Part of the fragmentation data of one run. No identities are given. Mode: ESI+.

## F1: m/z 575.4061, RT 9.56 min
strong (>30%): 575.405
medium (5-30%): 107.051 119.055 135.085 159.089 225.140 293.193 317.200 323.187 573.397 573.447 573.491
weak (<5%): 121.070 163.087 167.080 223.127 282.266 324.192

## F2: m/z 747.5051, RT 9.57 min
strong (>30%): 184.051 747.505
medium (5-30%): 185.054 497.306
weak (<5%): 86.061 124.970 186.056 313.263 353.296 491.258 492.265 498.309 603.534 604.536 744.591 745.595

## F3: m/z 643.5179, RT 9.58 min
strong (>30%): 262.237 500.479 501.483 518.490 519.493
medium (5-30%): 263.240 264.252 280.249 281.252 502.494 520.503
weak (<5%): 109.070 126.002 245.209 256.246 334.300 503.498 625.501

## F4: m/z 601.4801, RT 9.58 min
strong (>30%): 599.464 601.480
medium (5-30%): 598.453
weak (<5%): 79.020 97.067 107.053 135.085 209.061 308.245 341.198 343.214 345.230 346.237 347.236 405.287 413.325 557.498 584.475

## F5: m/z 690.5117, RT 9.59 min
strong (>30%): 438.296 626.513 690.512
medium (5-30%): 374.294 439.299 627.514 687.485
weak (<5%): 152.043 169.971 190.878 275.184 375.299 376.307 440.295 610.517 628.519 687.544 688.486

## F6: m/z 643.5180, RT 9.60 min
strong (>30%): 262.237 280.249 500.479 501.482 518.490 519.492
medium (5-30%): 83.050 109.069 263.239 264.252 281.253 334.300 502.493 503.502 520.504 521.508
weak (<5%): 625.508 641.459

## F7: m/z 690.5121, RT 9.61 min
strong (>30%): 438.296 687.480 690.511
medium (5-30%): 169.972 325.259 374.294 439.303 490.463 626.511 627.521 688.485
weak (<5%): 158.940 161.112 375.309 376.314 440.292 491.458 688.582

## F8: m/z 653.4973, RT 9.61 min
strong (>30%): 653.497
medium (5-30%): 514.493
weak (<5%): 120.059 121.069 147.090 276.256 286.207 334.298 339.183 371.230 397.188 500.473 501.483 518.489 532.505 650.501 651.456 651.503

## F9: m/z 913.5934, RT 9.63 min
strong (>30%): 913.593
medium (5-30%): 659.361 910.721 911.721
weak (<5%): 104.074 132.070 184.051 207.975 305.967 313.258 657.349 658.347 660.364 683.521 684.526 751.548 910.539 911.574

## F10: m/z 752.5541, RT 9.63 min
strong (>30%): 752.550
medium (5-30%): 184.051 361.263 432.302 496.305 688.552 689.554 749.512 750.533
weak (<5%): 392.284 497.310 498.310 613.550 630.548 646.543 687.483 690.547 709.382

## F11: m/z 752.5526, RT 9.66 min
strong (>30%): 688.549 752.549
medium (5-30%): 184.050 321.301 359.245 361.264 392.289 432.304 433.310 496.307 613.551 687.479 689.557 709.382 710.390 711.375 749.522 750.546

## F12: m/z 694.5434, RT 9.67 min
strong (>30%): 694.544
medium (5-30%): 372.281 374.295 438.295 439.299 628.529 630.544 631.545 691.520 692.525
weak (<5%): 101.038 136.045 375.297 376.305 440.293 627.533 629.484 629.529

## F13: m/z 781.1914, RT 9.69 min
strong (>30%): 781.192
medium (5-30%): 184.050 355.059 357.057
weak (<5%): 223.044 284.994 299.048 300.049 301.045 356.061 358.059 359.017 360.020 361.014 371.090 372.090 373.091 431.080

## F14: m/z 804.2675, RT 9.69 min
strong (>30%): 184.052 541.121 800.613 801.615 802.621
medium (5-30%): 104.073 132.073 355.058 359.044 371.087 415.311 467.101 468.100 469.101 542.116 543.122 747.495 802.553

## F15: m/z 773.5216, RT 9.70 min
strong (>30%): 184.051 355.060 773.521
medium (5-30%): 223.045 225.024 281.035 284.996 299.049 341.007 356.061 357.058 359.018 371.092 429.083 497.305 517.275
weak (<5%): 415.029 498.308

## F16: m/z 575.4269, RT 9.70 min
strong (>30%): 575.427
medium (5-30%): 295.176 573.393 573.443
weak (<5%): 105.039 127.047 135.088 147.053 200.933 296.176 317.196 321.171 323.182 325.202 339.182 533.376 534.388 572.439

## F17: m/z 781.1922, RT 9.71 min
strong (>30%): 184.050 781.191
medium (5-30%): 355.062 356.060 357.059 639.536
weak (<5%): 223.046 299.049 301.046 359.018 360.018 361.017 371.094 372.091 373.088 640.535 713.499 723.537

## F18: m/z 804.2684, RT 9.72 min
strong (>30%): 184.051 800.605 801.608 802.618
medium (5-30%): 104.074 132.073 185.056 196.050 361.264 392.285 415.314 416.318 524.198 541.115 661.510 665.591 667.601 802.534

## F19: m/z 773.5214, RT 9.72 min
strong (>30%): 184.051
medium (5-30%): 185.054 355.063 771.622 773.522
weak (<5%): 124.971 186.055 223.039 299.049 356.061 359.023 371.093 429.082 497.311 517.275 731.508 770.616 771.540

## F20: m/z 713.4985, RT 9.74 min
strong (>30%): 713.499
medium (5-30%): 184.050 369.193 429.215 711.542
weak (<5%): 175.090 213.108 325.259 329.202 330.205 370.198 387.207 388.208 430.219 653.476 654.482 710.535 710.615

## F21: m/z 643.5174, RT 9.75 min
strong (>30%): 262.237 280.251 500.479 501.482 502.493 518.490 519.493 520.504 641.476
medium (5-30%): 245.210 263.240 264.254 356.186 385.227 386.228 503.496 521.509 581.454

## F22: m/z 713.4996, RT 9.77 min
strong (>30%): 711.541 713.498
medium (5-30%): 184.051 369.194 429.218 710.535
weak (<5%): 161.107 325.259 350.298 370.196 414.300 429.274 454.288 456.267 577.420 646.533 653.475 710.626

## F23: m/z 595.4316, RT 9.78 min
strong (>30%): 593.420 595.431
medium (5-30%): 277.164 323.185 337.165 339.182 340.186 341.198 343.214 441.331 577.414 578.429 592.680
weak (<5%): 310.297 313.259 342.201 592.437 593.681

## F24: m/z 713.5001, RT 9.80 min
strong (>30%): 711.540 713.499
medium (5-30%): 184.051 369.193 429.216
weak (<5%): 325.263 334.296 370.196 387.199 398.303 429.278 430.225 653.468 654.489 710.540 710.648 711.417 711.638

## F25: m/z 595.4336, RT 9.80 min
strong (>30%): 595.433
medium (5-30%): 313.260 323.185 324.193 325.202 337.164 339.183 339.288 340.186 341.195 342.205 343.215 577.420 578.429 592.676 593.423
weak (<5%): 147.089 338.168

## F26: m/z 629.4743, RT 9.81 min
strong (>30%): 627.439
medium (5-30%): 371.209 373.223
weak (<5%): 297.197 323.184 325.202 327.217 341.198 345.230 355.059 357.194 372.212 374.222 521.304 567.440 626.447 626.532 627.534

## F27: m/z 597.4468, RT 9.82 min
strong (>30%): 595.432 597.448
medium (5-30%): 323.186 339.183 339.289 340.188 341.197 343.214 577.424
weak (<5%): 238.237 297.277 313.261 324.191 325.200 337.166 342.201 441.330 594.419

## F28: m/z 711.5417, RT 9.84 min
strong (>30%): 711.542
weak (<5%): 121.072 184.050 279.073 342.221 369.201 429.221 429.274 454.297 551.330 575.499 586.529 607.383 652.538 708.537 709.178 709.524 709.566

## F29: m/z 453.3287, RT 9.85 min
strong (>30%): 187.014
medium (5-30%): 188.019 205.028 453.330
weak (<5%): 184.864 187.090 189.016

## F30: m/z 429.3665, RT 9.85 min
strong (>30%): 165.066
medium (5-30%): 137.070 149.070 159.091 163.086 166.071 167.046 175.089 177.067 191.085 205.100 219.121 367.178 427.204 427.294 429.365
weak (<5%): 135.054 187.090

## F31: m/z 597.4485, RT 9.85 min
strong (>30%): 595.433 597.450
medium (5-30%): 323.187 339.181 340.183 341.199 343.214
weak (<5%): 133.072 173.073 184.868 324.192 342.201 427.307 441.334 475.378 555.476 577.412 594.429

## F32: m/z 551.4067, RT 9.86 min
strong (>30%): 551.405
medium (5-30%): 107.052 111.050 119.056 123.085 149.104 184.867 223.048 225.026 242.833 262.240 280.252 282.804 296.321 325.207 355.060 534.601 549.379

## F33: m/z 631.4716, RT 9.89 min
strong (>30%): 631.471
medium (5-30%): 629.470
weak (<5%): 223.045 311.172 325.202 327.222 341.194 353.221 354.222 371.203 373.226 374.223 375.207 375.240 377.254 521.308 628.460 629.595

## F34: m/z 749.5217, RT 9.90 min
strong (>30%): 184.051 749.521
medium (5-30%): 185.055 493.274 497.306 688.536
weak (<5%): 239.218 313.261 325.203 361.262 494.275 498.305 579.440 581.453 689.542 746.604 747.539 747.608

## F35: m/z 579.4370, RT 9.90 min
strong (>30%): 577.420 579.438
medium (5-30%): 323.186 325.201
weak (<5%): 105.038 107.052 121.072 123.087 145.073 147.089 184.868 211.128 267.194 324.190 327.218 561.428 576.429 577.341

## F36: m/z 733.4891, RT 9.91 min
strong (>30%): 733.488
medium (5-30%): 279.072 297.083 321.304 361.262 383.359 561.335 673.466 674.469 730.528 731.531
weak (<5%): 161.108 233.063 235.078 239.075 325.260 618.399 621.360

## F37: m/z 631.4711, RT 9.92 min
strong (>30%): 628.461 629.470 631.471
medium (5-30%): 147.091 325.198 343.212 373.226 374.231 375.242 521.306
weak (<5%): 357.196 371.210 372.214 376.246 379.273 477.311 628.564 628.980

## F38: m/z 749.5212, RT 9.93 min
strong (>30%): 749.521
medium (5-30%): 184.051 493.273 497.306
weak (<5%): 185.054 186.055 239.219 309.231 313.262 383.358 475.323 494.278 498.307 499.308 581.449 688.518 746.594 747.599

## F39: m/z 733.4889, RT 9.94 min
strong (>30%): 733.489
medium (5-30%): 147.089 161.106 233.064 279.071 297.084 321.303 361.259 383.361 561.338 621.360 673.466 674.470 730.527 731.524
weak (<5%): 184.052 325.261 384.360

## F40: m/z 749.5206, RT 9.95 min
strong (>30%): 749.520
medium (5-30%): 493.274 497.305 498.307
weak (<5%): 184.050 185.020 239.219 313.262 314.265 494.277 499.313 746.599

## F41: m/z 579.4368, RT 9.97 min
strong (>30%): 577.422 579.436
medium (5-30%): 323.187 325.199
weak (<5%): 93.034 95.051 109.070 121.072 123.052 133.075 159.091 215.117 282.267 296.316 324.191 324.351 327.218 576.450

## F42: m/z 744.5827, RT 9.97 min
strong (>30%): 184.051
medium (5-30%): 185.054 313.262 493.273 497.306
weak (<5%): 239.218 309.229 314.263 353.294 383.353 547.470 603.534 604.537 741.595 742.582 744.590

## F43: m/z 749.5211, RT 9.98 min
strong (>30%): 184.051 749.521
medium (5-30%): 185.055 493.273 497.307 498.311 746.599
weak (<5%): 104.075 186.057 313.259 323.278 361.265 383.360 494.276 499.305 579.441 747.511 747.599

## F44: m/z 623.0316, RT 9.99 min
strong (>30%): 477.983 540.004 623.030
medium (5-30%): 289.930 331.943 333.941 351.951 393.961 413.971 415.965 455.982 457.979 475.989 541.007 558.014
weak (<5%): 353.948 373.955 416.951

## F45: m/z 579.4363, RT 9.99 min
strong (>30%): 577.421 579.436
medium (5-30%): 323.186
weak (<5%): 95.014 107.053 109.032 123.052 135.089 161.073 284.805 296.319 307.188 324.186 325.198 326.210 327.220 576.415 576.459

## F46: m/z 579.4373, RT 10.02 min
strong (>30%): 579.437
medium (5-30%): 323.185 577.419
weak (<5%): 93.037 119.055 121.073 147.089 161.069 175.089 282.266 321.174 324.191 324.355 325.199 326.204 327.213 576.398 576.466

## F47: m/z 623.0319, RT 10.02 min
strong (>30%): 540.002 623.031
medium (5-30%): 331.942 351.950 393.962 413.970 415.963 455.980 475.987 477.984 541.008 558.014
weak (<5%): 253.053 289.928 290.911 478.984

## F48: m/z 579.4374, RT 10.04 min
strong (>30%): 579.437
medium (5-30%): 323.186 577.421
weak (<5%): 95.053 105.040 107.052 145.077 147.089 149.072 159.089 163.085 282.266 321.171 322.172 324.190 325.203 327.215 576.417

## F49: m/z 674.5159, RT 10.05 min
strong (>30%): 422.300 610.519 674.516
medium (5-30%): 355.214 356.219 357.230 358.296 359.307 423.302 611.464 611.518 612.476 613.494 614.488 671.489 672.491
weak (<5%): 360.313 424.299

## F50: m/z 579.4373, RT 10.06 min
strong (>30%): 577.424 579.436
medium (5-30%): 321.172 323.186 325.201
weak (<5%): 93.036 95.014 107.052 133.075 147.087 159.094 175.123 267.194 295.173 322.174 324.189 326.209 327.217

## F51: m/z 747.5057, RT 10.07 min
strong (>30%): 184.051 747.505
medium (5-30%): 185.053 205.065 251.074 252.078 269.086 635.378 687.482 744.542 745.544
weak (<5%): 233.062 325.202 575.354 684.521 688.490 689.498 744.053

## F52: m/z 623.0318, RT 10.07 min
strong (>30%): 540.003 558.015 623.032
medium (5-30%): 289.931 331.943 351.951 393.964 413.966 415.965 455.980 457.978 475.989 477.983 541.005
weak (<5%): 290.913 291.924 311.935 353.949

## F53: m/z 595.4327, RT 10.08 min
strong (>30%): 595.433
weak (<5%): 190.881 199.126 325.198 339.181 339.222 340.184 341.198 343.209 592.443 592.678 593.415 593.451 593.676

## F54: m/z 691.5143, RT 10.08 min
strong (>30%): 691.516
medium (5-30%): 438.295 628.524 689.505
weak (<5%): 128.113 135.091 149.109 169.971 374.292 375.295 383.363 411.261 437.319 439.301 629.527 631.491 688.484 688.528

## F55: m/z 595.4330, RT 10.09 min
strong (>30%): 595.433
weak (<5%): 119.056 145.072 310.301 324.184 337.167 339.181 340.190 341.198 343.211 577.433 592.438 592.672 593.451 593.680

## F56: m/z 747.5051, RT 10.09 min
strong (>30%): 184.051 744.542 747.505
medium (5-30%): 251.076 269.087 308.137 575.354 581.449 684.517 687.484 688.492 745.546
weak (<5%): 185.055 205.066 233.063 252.079 635.375 685.527

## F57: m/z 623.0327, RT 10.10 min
strong (>30%): 477.985 540.004 623.031
medium (5-30%): 331.942 351.950 393.962 413.973 415.967 455.985 457.977 475.992 541.004 558.015
weak (<5%): 289.929 395.958

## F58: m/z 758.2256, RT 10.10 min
strong (>30%): 239.079 281.036 299.048 355.063 359.017 415.031 429.083 503.104
medium (5-30%): 149.019 167.030 184.050 221.066 225.023 300.048 341.007 344.965 360.017 416.034

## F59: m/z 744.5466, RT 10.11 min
strong (>30%): 184.051 251.075 269.087 744.542
medium (5-30%): 185.053 233.063 252.076 308.134 575.357 684.520 687.485 688.486 742.529
weak (<5%): 187.053 205.065 270.089 572.390 632.414

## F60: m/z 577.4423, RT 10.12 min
strong (>30%): 577.443
medium (5-30%): 295.175
weak (<5%): 107.053 237.127 253.125 296.177 321.170 323.185 325.203 535.398 536.403 575.425

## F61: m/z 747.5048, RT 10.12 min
strong (>30%): 184.051 744.543 747.505
medium (5-30%): 233.062 251.076 269.086 270.091 308.139 575.355 684.519 687.484 688.487 745.545
weak (<5%): 185.053 187.051 205.065 635.376 685.522

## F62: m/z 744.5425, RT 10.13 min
strong (>30%): 184.051 251.074 269.086 744.542
medium (5-30%): 185.053 233.064 308.137 572.392 575.357 603.534 632.413 635.377 684.519 687.482 688.481 742.527
weak (<5%): 252.077 685.523

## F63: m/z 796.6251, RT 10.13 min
strong (>30%): 184.051
medium (5-30%): 185.054 730.566 794.564 796.625
weak (<5%): 86.061 146.953 383.371 414.290 474.317 478.294 538.317 670.541 688.548 731.565 734.534 735.555 793.597

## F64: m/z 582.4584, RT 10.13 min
strong (>30%): 579.439 580.441
medium (5-30%): 323.185 325.202 582.453
weak (<5%): 147.090 159.093 324.188 326.206 327.215 329.198 578.444 580.364 580.634

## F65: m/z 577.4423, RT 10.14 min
strong (>30%): 577.443
medium (5-30%): 295.175
weak (<5%): 107.054 237.130 253.122 296.178 321.169 323.185 324.184 325.200 535.392 536.392 575.393

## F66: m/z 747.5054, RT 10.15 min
strong (>30%): 184.050 251.075 744.541 745.545 747.504
medium (5-30%): 185.053 205.065 233.064 269.086 308.135 572.398 575.352 576.496 632.415 684.519 685.519 687.481 744.049

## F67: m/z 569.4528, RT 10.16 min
strong (>30%): 567.437 569.452
medium (5-30%): 105.034 123.051 187.016 286.229 311.185 313.200 323.283 566.422 567.303
weak (<5%): 158.937 206.845 209.111 567.201

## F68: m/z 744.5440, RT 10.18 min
strong (>30%): 184.051 251.074 576.495 744.543
medium (5-30%): 233.063 269.086 308.136 577.496 579.443 632.415 684.520 687.486 742.527
weak (<5%): 185.054 205.066 575.351 633.417 685.523

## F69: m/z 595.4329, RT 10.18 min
strong (>30%): 595.434
medium (5-30%): 337.200 339.182 340.182 341.200 343.216 592.444 592.671 593.424 593.446
weak (<5%): 133.073 324.274 339.218 342.199 355.205 535.413 591.450 593.689

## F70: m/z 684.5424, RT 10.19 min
strong (>30%): 225.056
medium (5-30%): 151.051 179.046 197.057 207.045 226.060 243.069 264.107 282.118 355.199 367.210 467.333 625.485 681.467 682.542 682.606
weak (<5%): 189.032 427.239

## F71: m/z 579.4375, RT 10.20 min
strong (>30%): 579.437
medium (5-30%): 323.186 577.433
weak (<5%): 321.172 324.190 325.202 576.494

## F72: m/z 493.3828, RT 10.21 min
strong (>30%): 381.252 493.382
medium (5-30%): 269.120 382.256
weak (<5%): 90.943 123.051 155.042 188.999 223.112 270.122 318.774 325.201 381.315 490.239 490.405 491.222

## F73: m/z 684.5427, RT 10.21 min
strong (>30%): 225.057
medium (5-30%): 161.035 179.047 207.045 226.062 243.069 264.110 355.200 558.486 559.483 681.538 684.537
weak (<5%): 208.047 614.502 623.462 625.476 681.486 681.584

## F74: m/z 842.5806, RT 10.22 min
strong (>30%): 842.580
medium (5-30%): 346.153 579.434 782.559 783.572
weak (<5%): 300.147 318.160 328.146 347.155 364.167 580.439 670.426 671.435 722.531 730.453 761.605 771.626 784.583

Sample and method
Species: Sarcophyton glaucum
Instrument: maXis
Method: C18 reverse phase, ESI positive, maXis
Genotype: clade F
Latitude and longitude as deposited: 7.08 N, 134.26 E
Material: soft coral tissue, dried
Extract: dichloromethane-methanol (1:1)
Title: Sarcophyton coral samples from Palau
Tags: coral
Repository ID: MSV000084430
